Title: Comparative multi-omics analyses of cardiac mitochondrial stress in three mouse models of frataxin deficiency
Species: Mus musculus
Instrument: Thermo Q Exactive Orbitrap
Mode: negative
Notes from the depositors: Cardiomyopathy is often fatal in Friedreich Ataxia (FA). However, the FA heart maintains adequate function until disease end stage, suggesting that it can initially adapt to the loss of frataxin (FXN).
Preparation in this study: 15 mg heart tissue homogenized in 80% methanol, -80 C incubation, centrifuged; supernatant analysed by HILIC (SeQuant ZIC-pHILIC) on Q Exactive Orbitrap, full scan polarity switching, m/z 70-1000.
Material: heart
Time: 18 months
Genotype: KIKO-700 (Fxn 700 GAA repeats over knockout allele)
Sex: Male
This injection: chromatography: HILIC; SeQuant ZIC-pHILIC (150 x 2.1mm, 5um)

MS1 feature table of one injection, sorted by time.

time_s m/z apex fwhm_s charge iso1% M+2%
237 291.027 1.2e4 51 - - -
238 129.030 9.0e4 27 - - -
238 163.999 1.4e4 144 - - -
238 199.134 1.2e4 41 - - -
238 107.008 1.2e4 25 - - -
240 203.046 1.2e4 28 - - -
240 106.041 1.2e4 11 - - -
241 308.100 1.4e4 21 - - -
241 199.072 1.2e4 44 - - -
242 151.008 1.6e4 98 - - -
242 236.093 1.6e4 24 - - -
242 154.993 1.3e4 85 - - -
244 92.928 5.6e4 164 - - -
244 202.108 2.7e4 30 - - -
245 213.044 2.8e4 17 - - -
245 119.039 1.5e4 31 - - -
245 119.025 1.2e4 24 - - -
245 206.082 1.2e4 36 - - -
246 154.026 4.2e4 46 - - -
246 248.079 2.3e4 23 - - -
246 106.981 1.4e4 36 - - -
248 109.001 4.1e4 31 - - -
248 157.033 1.8e4 94 - - -
248 187.061 1.7e4 62 - - -
248 173.118 1.6e4 64 - - -
248 164.046 1.4e4 32 - - -
249 170.011 1.7e4 155 - - -
249 220.061 1.2e4 13 - - -
249 76.012 1.2e4 12 - - -
250 195.933 1.4e4 43 - - -
250 389.291 1.3e4 21 - - -
252 112.056 2.3e4 80 - - -
252 177.048 2.0e4 27 - - -
252 151.021 1.8e4 16 - - -
252 303.037 1.6e4 60 - - -
253 198.077 1.2e4 62 - - -
254 114.030 1.6e4 192 - - -
254 119.025 1.2e4 13 - - -
254 239.067 1.2e4 19 - - -
256 193.050 1.3e4 33 - - -
256 150.886 1.2e4 36 - - -
257 121.944 9.3e4 169 - - -
257 152.884 1.2e4 43 - - -
259 149.989 7.0e4 26 - - -
259 109.001 4.1e4 32 - - -
259 177.032 2.7e4 95 - - -
259 112.048 1.9e4 17 - - -
259 177.905 1.6e4 82 - - -
259 177.034 1.5e4 79 - - -
259 144.981 1.4e4 108 - - -
259 178.978 1.4e4 13 - - -
259 162.982 1.2e4 46 - - -
260 234.098 8.5e4 40 - - -
260 149.988 8.3e4 82 - - -
260 149.947 2.5e4 15 - - -
261 143.054 1.6e4 145 - - -
261 264.109 1.4e4 8 - - -
264 124.015 1.2e4 27 - - -
265 203.046 1.4e4 19 - - -
265 183.077 1.3e4 24 - - -
265 112.012 1.2e4 12 - - -
267 125.900 5.1e4 7 - - -
267 114.003 1.8e4 189 - - -
267 159.041 1.6e4 84 - - -
267 151.021 1.4e4 16 - - -
267 141.023 1.4e4 25 - - -
268 293.176 1.7e4 109 - - -
268 174.077 1.4e4 33 - - -
269 160.040 5.3e4 28 - - -
269 220.029 1.5e4 19 - - -
269 154.993 1.3e4 9 - - -
269 158.871 1.3e4 17 - - -
271 205.867 1.7e4 12 - - -
271 103.957 1.5e4 17 - - -
272 147.946 5.3e4 20 - - -
272 223.798 2.3e4 21 - - -
272 212.835 2.0e4 15 - - -
272 214.833 1.6e4 15 - - -
272 172.958 1.5e4 8 - - -
272 225.796 1.5e4 12 - - -
273 125.900 6.5e4 13 - - -
273 122.072 4.3e4 103 - - -
273 221.800 1.8e4 19 - - -
273 238.927 1.2e4 15 - - -
275 127.897 2.5e4 23 - - -
275 220.082 1.9e4 24 - - -
275 261.134 1.6e4 25 - - -
275 119.025 1.5e4 21 - - -
275 200.056 1.2e4 16 - - -
275 160.025 1.2e4 12 - - -
276 146.908 4.4e4 20 - - -
276 149.945 4.0e4 31 - - -
276 167.837 2.3e4 37 - - -
276 148.906 2.0e4 27 - - -
276 258.984 1.3e4 29 - - -
276 256.995 1.2e4 12 - - -
276 83.014 1.2e4 31 - - -
279 151.020 1.5e4 15 - - -
279 74.962 1.2e4 12 - - -
280 227.067 1.3e5 19 1 11 -
280 287.088 6.5e4 19 - - -
280 265.041 4.1e4 19 - - -
280 109.001 3.5e4 38 - - -
280 160.044 1.4e4 13 - - -
281 290.063 6.0e4 19 - - -
284 210.044 8.2e4 20 - - -
284 200.051 2.7e4 17 - - -
284 183.066 2.3e4 21 - - -
284 277.144 1.2e4 7 - - -
284 202.014 1.2e4 51 - - -
284 187.072 1.2e4 23 - - -
285 169.834 2.4e4 40 - - -
285 150.948 1.4e4 65 - - -
285 191.010 1.2e4 34 - - -
285 125.047 1.2e4 13 - - -
287 149.988 8.3e4 40 - - -
287 109.000 4.8e4 39 - - -
287 193.022 2.4e4 16 - - -
287 168.978 2.2e4 16 - - -
287 151.008 1.5e4 14 - - -
287 205.025 1.4e4 90 - - -
287 183.041 1.3e4 37 - - -
287 123.003 1.2e4 9 - - -
287 120.066 1.2e4 12 - - -
288 198.054 8.0e4 15 - - -
288 222.098 5.6e4 18 - - -
288 125.900 3.4e4 24 - - -
288 132.868 2.2e4 38 - - -
288 138.039 1.4e4 13 - - -
288 148.970 1.3e4 62 - - -
288 203.092 1.3e4 18 - - -
289 195.997 1.6e4 13 - - -
289 102.028 1.5e4 33 - - -
289 192.088 1.4e4 13 - - -
289 134.865 1.3e4 28 - - -
289 137.967 1.3e4 22 - - -
289 171.831 1.3e4 31 - - -
290 112.017 2.1e4 19 - - -
290 149.977 1.7e4 17 - - -
290 174.829 1.6e4 24 - - -
290 205.071 1.5e4 9 - - -
290 147.066 1.4e4 26 - - -
290 193.070 1.3e4 17 - - -
292 154.025 4.2e4 31 - - -
292 132.982 2.1e4 65 - - -
292 145.062 1.4e4 16 - - -
292 256.996 1.3e4 26 - - -
292 145.999 1.2e4 34 - - -
293 154.037 1.8e4 30 - - -
293 189.040 1.3e4 21 - - -
294 192.067 1.3e5 22 - - -
294 131.967 1.2e4 42 - - -
296 170.833 7.1e4 36 - - -
296 168.836 4.7e4 40 - - -
297 172.830 3.9e4 30 - - -
297 151.021 1.7e4 25 - - -
297 119.976 1.6e4 35 - - -
297 140.072 1.4e4 30 - - -
298 246.078 3.1e4 14 - - -
298 266.041 2.9e4 18 - - -
298 150.004 1.7e4 120 - - -
298 349.022 1.4e4 19 - - -
298 328.081 1.4e4 14 - - -
298 431.048 1.2e4 17 - - -
300 290.068 2.7e4 13 - - -
300 141.023 1.7e4 14 - - -
300 207.085 1.4e4 10 - - -
300 107.956 1.2e4 32 - - -
301 291.063 1.0e5 21 - - -
301 264.044 9.0e4 21 - - -
301 413.178 4.3e4 10 - - -
301 435.160 4.1e4 16 - - -
301 238.087 2.7e4 16 - - -
301 269.081 1.9e4 17 - - -
301 346.047 1.6e4 12 - - -
301 166.062 1.3e4 14 - - -
301 322.003 1.3e4 14 - - -
302 288.089 7.5e4 20 - - -
302 174.992 6.1e4 140 - - -
302 364.075 1.6e4 18 - - -
302 218.122 1.4e4 13 - - -
304 128.018 2.0e4 22 - - -
304 177.048 1.9e4 50 - - -
304 112.048 1.6e4 24 - - -
304 370.091 1.6e4 17 - - -
304 79.957 1.3e4 9 - - -
304 389.291 1.2e4 8 - - -
304 144.045 1.2e4 14 - - -
304 116.043 1.2e4 15 - - -
304 151.021 1.2e4 6 - - -
305 149.988 8.0e4 26 - - -
305 128.030 2.4e4 14 - - -
305 169.992 1.7e4 13 - - -
305 119.039 1.6e4 35 - - -
305 151.008 1.5e4 8 - - -
305 244.985 1.5e4 22 - - -
305 144.992 1.2e4 22 - - -
306 164.994 2.2e4 46 - - -
306 96.987 1.5e4 25 - - -
306 218.103 1.4e4 19 - - -
